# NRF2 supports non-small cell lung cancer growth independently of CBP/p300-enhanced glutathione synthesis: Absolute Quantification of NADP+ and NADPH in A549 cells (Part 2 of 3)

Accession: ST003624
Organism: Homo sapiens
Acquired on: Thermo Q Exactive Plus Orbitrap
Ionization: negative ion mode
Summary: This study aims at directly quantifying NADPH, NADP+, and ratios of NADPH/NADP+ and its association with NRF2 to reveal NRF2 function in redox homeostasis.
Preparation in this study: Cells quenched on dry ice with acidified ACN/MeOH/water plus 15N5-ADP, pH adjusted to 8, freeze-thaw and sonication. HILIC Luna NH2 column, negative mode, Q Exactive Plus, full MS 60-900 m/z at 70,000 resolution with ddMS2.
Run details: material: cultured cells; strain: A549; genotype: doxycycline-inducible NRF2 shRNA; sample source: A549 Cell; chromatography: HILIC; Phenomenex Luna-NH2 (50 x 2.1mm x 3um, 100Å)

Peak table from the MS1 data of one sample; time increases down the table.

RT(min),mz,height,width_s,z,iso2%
0.24,132.982,7.4e5,2,-,-
0.25,76.970,3.6e5,2,-,-
0.28,175.043,2.0e6,7,-,-
0.31,94.981,9.9e5,10,-,-
0.31,135.972,1.2e6,2,-,-
0.31,155.947,7.6e5,5,-,-
0.32,76.970,3.6e5,3,-,-
0.35,135.971,1.2e6,3,-,-
0.36,149.010,8.4e4,3,-,-
0.37,147.068,7.7e4,1,-,-
0.38,80.965,1.3e5,5,-,-
0.38,76.970,2.9e5,6,-,-
0.38,155.002,2.3e5,9,-,-
0.38,263.098,1.3e5,2,-,-
0.39,176.989,8.1e4,3,-,-
0.39,264.946,6.9e4,2,-,-
0.39,554.347,6.0e5,3,-,-
0.39,582.379,2.2e5,3,1,-
0.39,359.015,2.1e5,3,-,-
0.39,439.246,1.4e5,3,-,-
0.39,216.983,9.5e4,7,-,-
0.39,117.929,8.1e4,2,-,-
0.39,460.988,7.7e4,1,-,-
0.40,456.996,1.1e6,3,1,-
0.40,132.982,9.4e5,6,-,-
0.40,371.120,6.3e5,4,1,13
0.40,311.099,4.9e5,4,1,-
0.40,695.313,2.6e5,6,1,-
0.40,442.979,1.6e5,2,-,-
0.40,184.010,9.2e4,3,-,-
0.40,115.077,9.0e4,2,-,-
0.40,523.260,8.8e4,3,-,-
0.40,436.246,1.9e6,2,-,-
0.40,125.097,7.6e5,4,-,-
0.40,96.977,3.5e5,2,-,-
0.40,68.996,3.0e5,12,-,-
0.40,580.362,3.0e5,4,1,-
0.40,320.162,2.9e5,3,-,-
0.40,281.108,8.9e4,4,-,-
0.40,540.331,8.4e4,2,-,-
0.41,284.991,1.3e6,5,1,-
0.41,313.079,5.4e5,3,-,-
0.41,421.002,5.0e5,4,-,-
0.41,204.971,1.5e5,2,-,-
0.41,176.929,9.6e4,2,-,-
0.41,286.081,7.9e4,1,-,-
0.41,524.983,7.2e4,2,-,-
0.41,240.059,1.3e6,3,-,-
0.41,241.057,1.0e6,3,-,-
0.41,488.238,7.4e5,2,-,-
0.41,285.065,3.4e5,2,-,-
0.41,795.505,2.5e5,1,-,-
0.41,173.109,1.2e5,2,-,-
0.41,200.129,1.1e5,2,-,-
0.41,208.065,1.0e5,1,-,-
0.42,224.028,1.8e6,3,1,7
0.42,809.520,1.8e6,2,1,13
0.42,366.994,1.0e6,4,1,-
0.42,93.563,7.6e5,3,-,-
0.42,165.041,6.0e5,4,-,-
0.42,538.999,5.1e5,4,-,-
0.42,358.212,5.0e5,2,-,-
0.42,149.010,4.6e5,4,-,-
0.42,300.080,4.2e5,2,-,-
0.42,283.029,4.2e5,5,-,-
0.42,225.008,3.8e5,3,-,-
0.42,621.002,3.1e5,2,-,-
0.42,338.999,2.9e5,3,-,-
0.42,301.078,2.7e5,3,-,-
0.42,465.018,2.4e5,6,-,-
0.42,433.228,2.1e5,1,-,-
0.42,205.160,1.9e5,3,-,-
0.42,373.046,1.8e5,2,-,-
0.42,93.814,1.6e5,3,-,-
0.42,436.965,1.4e5,4,-,-
0.42,448.998,1.0e6,4,-,-
0.42,297.047,8.9e5,2,1,-
0.42,166.994,5.7e5,7,-,-
0.42,241.039,5.3e5,4,-,-
0.42,289.178,4.6e5,3,-,-
0.42,345.186,3.3e5,1,-,-
0.42,108.569,2.4e5,2,-,-
0.42,343.170,2.3e5,1,-,-
0.42,71.033,1.9e5,2,-,-
0.42,388.260,1.7e5,3,-,-
0.42,554.962,1.4e5,4,-,-
0.42,183.014,1.1e5,2,-,-
0.43,389.266,1.1e6,4,1,-
0.43,257.151,1.0e6,3,-,-
0.43,559.397,8.1e5,2,1,-
0.43,388.272,7.5e5,2,-,-
0.43,372.276,6.0e5,2,-,-
0.43,485.396,5.3e5,2,-,-
0.43,588.387,4.6e5,2,-,-
0.43,404.266,4.0e5,2,-,-
0.43,814.987,3.1e5,3,-,-
0.43,302.999,3.0e5,5,-,-
0.43,214.145,2.9e5,3,-,-
0.43,416.277,2.7e5,4,-,-
0.43,383.256,2.5e5,2,-,-
0.43,356.281,2.1e5,4,-,-
0.43,142.124,2.1e5,4,-,-
0.43,636.966,2.1e5,2,-,-
0.43,247.170,2.0e5,2,-,-
0.43,232.966,1.8e5,2,-,-
0.43,585.009,1.7e5,5,-,-
0.43,497.313,1.5e6,3,1,-
0.43,433.295,1.1e6,3,-,-
0.43,141.008,1.1e6,3,-,-
0.43,449.291,1.0e6,4,1,-
0.43,485.312,9.8e5,2,-,-
0.43,401.266,9.0e5,4,1,-
0.43,523.328,7.5e5,4,1,-
0.43,141.005,7.4e5,2,-,-
0.43,532.984,7.3e5,8,-,-
0.43,193.054,7.2e5,4,-,-
0.43,170.119,7.2e5,4,-,-
0.43,486.974,7.0e5,4,-,-
0.43,546.020,6.3e5,3,1,-
0.43,527.324,6.2e5,3,-,-
0.43,539.323,5.9e5,3,-,-
0.43,531.000,5.7e5,4,-,-
0.43,230.140,5.6e5,4,-,-
0.43,553.339,5.6e5,2,-,-
0.43,525.308,4.9e5,1,-,-
0.43,572.249,4.7e5,4,1,-
0.43,468.287,4.6e5,4,-,-
0.43,176.043,4.5e5,4,-,-
0.43,494.302,4.0e5,2,1,-
0.43,430.292,3.5e5,4,-,-
0.43,177.040,3.5e5,4,-,-
0.43,503.005,3.3e5,4,-,-
0.43,390.254,3.1e5,4,-,-
0.43,541.339,3.0e5,4,-,-
0.43,405.261,2.9e5,4,-,-
0.43,329.988,2.7e5,5,-,-
0.43,635.359,2.6e5,3,-,-
0.43,257.070,2.5e5,4,-,-
0.43,385.002,2.3e5,2,-,-
0.43,286.974,2.2e5,6,-,-
0.43,225.062,2.1e5,4,-,-
0.43,199.145,2.0e5,4,-,-
0.43,323.234,2.0e5,4,-,-
0.43,365.223,1.9e5,4,-,-
0.43,599.382,1.8e5,3,-,-
0.43,171.103,1.6e5,3,-,-
0.43,359.215,1.4e5,2,-,-
0.43,253.075,1.1e5,2,-,-
0.44,650.981,7.4e5,4,-,-
0.44,568.977,7.3e5,4,-,-
0.44,732.984,6.2e5,4,1,-
0.44,537.344,4.6e5,4,-,-
0.44,368.977,3.8e5,7,-,-
0.44,721.960,3.3e5,2,-,-
0.44,613.004,3.3e5,3,-,-
0.44,427.293,2.7e5,2,-,-
0.44,491.302,2.7e5,4,-,-
0.44,126.997,2.4e5,4,-,-
0.44,475.307,2.3e5,5,-,-
0.44,428.277,2.2e5,3,-,-
0.44,480.287,1.7e5,4,-,-
0.44,71.034,1.5e5,3,-,-
0.44,479.302,1.4e5,3,-,-
0.44,661.971,5.1e5,3,-,-
0.44,431.277,2.5e5,2,-,-
0.44,415.246,1.8e5,3,-,-
0.44,632.950,1.3e5,3,-,-
0.45,620.969,3.0e5,6,-,-
0.45,706.972,1.5e5,2,-,-
0.45,593.332,1.3e5,2,-,-
0.45,830.950,1.2e5,2,-,-
0.45,276.992,1.3e6,6,-,-
0.45,440.998,1.2e6,11,1,-
0.45,606.971,2.7e5,5,-,-
0.45,70.340,2.6e5,2,-,-
0.45,575.496,2.5e5,2,-,-
0.45,565.969,1.9e5,4,-,-
0.45,658.977,1.8e5,5,-,-
0.46,396.972,8.4e5,9,-,-
0.46,577.009,3.6e5,5,-,-
0.46,387.251,3.2e5,4,-,-
0.46,571.986,2.3e5,3,-,-
0.46,254.961,2.2e5,6,-,-
0.46,598.955,2.1e5,6,-,-
0.46,640.966,1.9e5,2,-,-
0.46,480.310,1.2e5,2,-,-
0.46,358.995,1.3e6,19,-,-
0.46,478.975,9.9e5,10,1,-
0.46,248.997,8.5e5,8,-,-
0.46,614.987,7.7e5,7,-,-
0.46,450.981,7.4e5,6,-,-
0.46,569.334,2.6e5,4,-,-
0.46,254.091,2.5e5,5,-,-
0.46,477.287,2.3e5,4,-,-
0.46,301.168,1.9e5,2,-,-
0.46,262.166,1.9e5,3,-,-
0.46,174.060,1.7e5,3,-,-
0.46,539.359,1.5e5,2,-,-
0.46,233.155,1.5e5,1,-,-
0.46,353.089,1.5e5,3,-,-
0.46,239.033,1.5e5,3,-,-
0.46,447.275,1.4e5,3,-,-
0.47,259.166,1.9e6,4,1,-
0.47,99.007,1.7e6,2,-,-
0.47,271.086,1.3e6,4,-,-
0.47,297.135,5.0e5,4,-,-
0.47,194.989,4.5e5,6,-,-
0.47,245.151,3.3e5,4,-,-
0.47,256.167,2.6e5,4,-,-
0.47,268.182,2.3e5,7,-,-
0.47,454.271,2.1e5,3,-,-
0.47,119.017,1.9e5,6,-,-
0.47,445.296,1.5e5,3,-,-
0.47,173.108,1.5e5,2,-,-
0.47,228.151,1.5e5,3,-,-
0.47,347.212,1.0e5,2,-,-
0.47,257.047,3.0e5,4,-,-
0.47,357.156,2.6e5,4,-,-
0.47,227.042,2.3e5,4,-,-
0.47,248.150,1.7e5,3,-,-
0.47,470.217,1.7e5,2,-,-
0.47,537.308,1.2e5,2,-,-
0.47,131.062,1.0e5,2,-,-
0.48,246.981,1.3e6,7,-,-
0.48,285.101,1.1e6,5,-,-
0.48,207.070,6.6e5,5,-,-
0.48,235.182,4.1e5,3,-,-
0.48,172.081,3.4e5,3,-,-
0.48,226.135,3.1e5,6,-,-
0.48,100.934,1.8e5,2,-,-
0.48,140.963,1.5e5,4,-,-
0.48,101.061,1.0e5,3,-,-
0.48,296.083,1.6e6,3,-,-
0.48,413.003,1.2e6,10,-,-
0.48,342.088,5.9e5,2,-,-
0.48,107.037,5.8e5,2,-,-
0.48,500.280,4.4e5,2,1,-
0.48,436.284,4.2e5,2,-,-
0.48,174.095,3.4e5,3,-,-
0.48,478.294,2.9e5,2,-,-
0.48,213.056,2.9e5,2,-,-
0.48,314.969,2.6e5,6,-,-
0.48,600.971,2.4e5,6,-,-
0.48,303.006,1.8e5,2,-,-
0.48,524.279,1.6e5,2,-,-
0.49,92.026,2.4e5,2,-,-
0.49,304.995,1.9e5,2,-,-
0.49,339.088,1.7e5,2,-,-
0.49,561.981,1.6e5,4,-,-
0.49,189.008,1.4e5,2,-,-
0.49,105.046,1.3e5,4,-,-
0.49,331.000,1.1e6,18,-,-
0.49,112.052,4.7e5,4,-,-
0.49,579.966,3.2e5,5,-,-
0.49,524.006,1.4e5,4,-,-
0.50,277.028,3.3e5,2,-,-
0.50,601.979,1.8e5,5,-,-
0.50,495.007,1.1e6,16,-,-
0.50,113.022,5.7e5,4,-,-
0.50,680.958,4.4e5,7,-,-
0.50,122.023,4.2e5,5,-,-
0.50,628.478,2.7e5,3,2,-
0.51,272.013,1.2e6,13,-,-
0.51,696.990,8.2e5,9,-,-
0.51,627.977,8.0e5,4,1,-
0.51,778.993,7.2e5,4,-,-
0.51,586.976,5.7e5,3,1,-
0.51,762.962,4.8e5,8,-,-
0.51,553.989,3.8e5,3,-,-
0.51,388.156,3.5e5,3,-,-
0.51,79.451,3.3e5,2,-,-
0.51,347.020,3.2e5,5,-,-
0.51,860.995,3.1e5,3,-,-
0.51,554.015,2.7e5,2,-,-
0.51,364.123,2.6e5,2,-,-
0.51,140.971,2.4e5,8,-,-
0.51,412.991,2.1e5,2,-,-
0.51,320.997,2.0e5,6,-,-
0.51,359.031,1.9e5,2,-,-
0.51,282.120,1.2e6,5,-,-
0.51,304.999,4.7e5,3,-,-
0.51,165.077,3.3e5,4,-,-
0.51,784.976,2.6e5,4,-,-
0.52,635.994,5.8e5,2,-,-
0.52,594.992,5.0e5,4,2,-
0.52,144.025,4.3e5,12,-,-
0.52,676.994,3.5e5,2,-,-
0.52,61.339,3.5e5,4,-,-
0.52,833.487,3.3e5,4,-,-
0.52,414.007,2.2e5,5,-,-
0.52,73.003,2.0e5,2,-,-
0.52,346.019,1.3e6,15,-,-
0.52,560.979,1.2e6,15,-,-
0.52,709.980,1.2e6,4,-,-
0.52,493.995,1.2e6,12,-,-
0.52,844.966,6.1e5,3,-,-
0.52,659.002,6.0e5,8,-,-
0.52,485.025,5.7e5,6,-,-
0.52,702.972,5.5e5,3,-,-
0.53,428.023,1.6e6,12,-,-
0.53,61.227,1.4e6,2,-,-
0.53,354.016,1.2e6,12,-,-
0.53,724.985,1.2e6,5,-,-
0.53,649.990,9.6e5,5,2,-
0.53,731.993,8.4e5,9,-,-
0.53,326.111,7.9e5,3,-,-
0.53,791.983,7.7e5,8,-,-
0.53,731.035,7.1e5,9,-,-
0.53,628.023,6.7e5,10,-,-
0.53,534.495,5.8e5,9,-,-
0.53,743.974,4.7e5,2,-,-
0.53,710.481,4.5e5,4,-,-
0.53,223.038,4.3e5,3,-,-
0.53,142.996,3.4e5,5,-,-
0.53,873.985,3.3e5,3,-,-
0.53,238.093,3.1e5,6,-,-
0.53,151.062,1.2e6,4,-,-
0.53,750.981,9.8e5,10,-,-
0.53,668.979,8.4e5,5,2,-
0.53,806.988,8.2e5,10,-,-
0.53,79.452,7.2e5,2,-,-
0.53,888.991,6.2e5,8,-,-
0.53,791.026,6.0e5,10,-,-
0.53,643.985,2.3e5,4,-,-
0.54,237.036,2.3e5,4,-,-
0.54,822.008,1.5e6,8,-,-
0.54,592.029,7.9e5,2,-,-
0.54,784.030,6.0e5,8,-,-
0.54,854.995,4.6e5,5,-,-
0.54,447.036,4.6e5,7,-,-
0.54,526.985,3.8e5,4,-,-
0.54,88.563,2.3e5,2,-,-
0.54,82.115,2.1e5,9,-,-
0.55,616.498,1.4e6,10,-,-
0.55,447.271,6.8e5,2,-,-
0.55,325.185,5.6e5,2,-,-
0.55,323.096,4.6e5,6,-,-
0.55,691.190,4.2e5,10,-,-
0.55,365.032,2.8e5,5,-,-
0.55,704.110,1.6e6,4,-,-
0.55,720.012,1.5e6,8,-,-
0.55,761.013,1.3e6,3,-,-
0.55,657.499,1.3e6,9,-,-
0.55,365.267,1.2e6,2,-,-
0.55,76.258,1.1e6,10,-,-
0.55,831.036,1.0e6,7,-,-
0.55,563.014,9.7e5,6,-,-
0.55,523.001,9.1e5,16,-,-
0.55,567.028,8.4e5,9,-,-
0.55,821.505,7.7e5,5,-,-
0.55,732.495,4.6e5,8,-,-
0.55,703.513,4.3e5,7,-,-
0.55,71.033,4.1e5,9,-,-
0.55,311.169,4.0e5,2,-,-
0.55,814.988,3.8e5,12,-,-
0.55,62.187,2.8e5,5,-,-
0.55,211.082,2.5e5,3,-,-
0.55,63.891,2.5e5,4,-,-
0.55,68.783,2.4e5,2,-,-
0.55,593.023,2.3e5,2,-,-
0.55,72.073,2.0e5,2,-,-
0.56,768.524,1.9e6,6,-,-
0.56,686.519,1.8e6,7,-,-
0.56,809.525,1.7e6,6,-,-
0.56,261.059,1.7e6,5,-,-
0.56,797.544,1.6e6,5,-,-
0.56,838.546,1.3e6,5,-,-
0.56,472.038,1.3e6,8,-,-
0.56,674.037,1.2e6,5,-,-
0.56,715.541,9.7e5,5,-,-
0.56,790.034,9.0e5,6,-,-
0.56,281.249,8.8e5,2,-,-
0.56,884.019,7.8e5,4,-,-
0.56,749.033,7.5e5,8,-,-
0.56,206.005,7.4e5,11,-,-
0.56,605.004,7.4e5,8,-,-
0.56,546.020,7.2e5,12,-,-
0.56,375.015,7.0e5,5,-,-
0.56,862.506,6.7e5,5,-,-
0.56,872.038,6.6e5,5,-,-
0.56,772.994,5.9e5,7,-,-
0.56,88.564,5.7e5,2,-,-
0.56,604.518,5.4e5,5,-,-
0.56,679.512,5.2e5,8,-,-
0.56,785.517,5.1e5,7,-,-
0.56,765.012,5.0e5,4,-,-
0.56,501.242,4.9e5,3,-,-
0.56,241.093,4.5e5,7,-,-
0.56,137.761,4.3e5,8,-,-
0.56,691.492,4.2e5,9,-,-
0.56,609.489,4.2e5,10,-,-
0.56,401.041,3.5e5,3,-,-
0.56,403.021,3.4e5,6,-,-
0.56,872.539,3.1e5,3,-,-
0.56,319.039,2.6e5,6,-,-
0.56,64.808,2.4e5,5,-,-
0.56,85.595,1.9e5,9,-,-
0.56,756.543,1.6e6,5,2,-
0.56,310.151,1.5e6,4,-,-
0.56,645.519,1.5e6,8,2,-
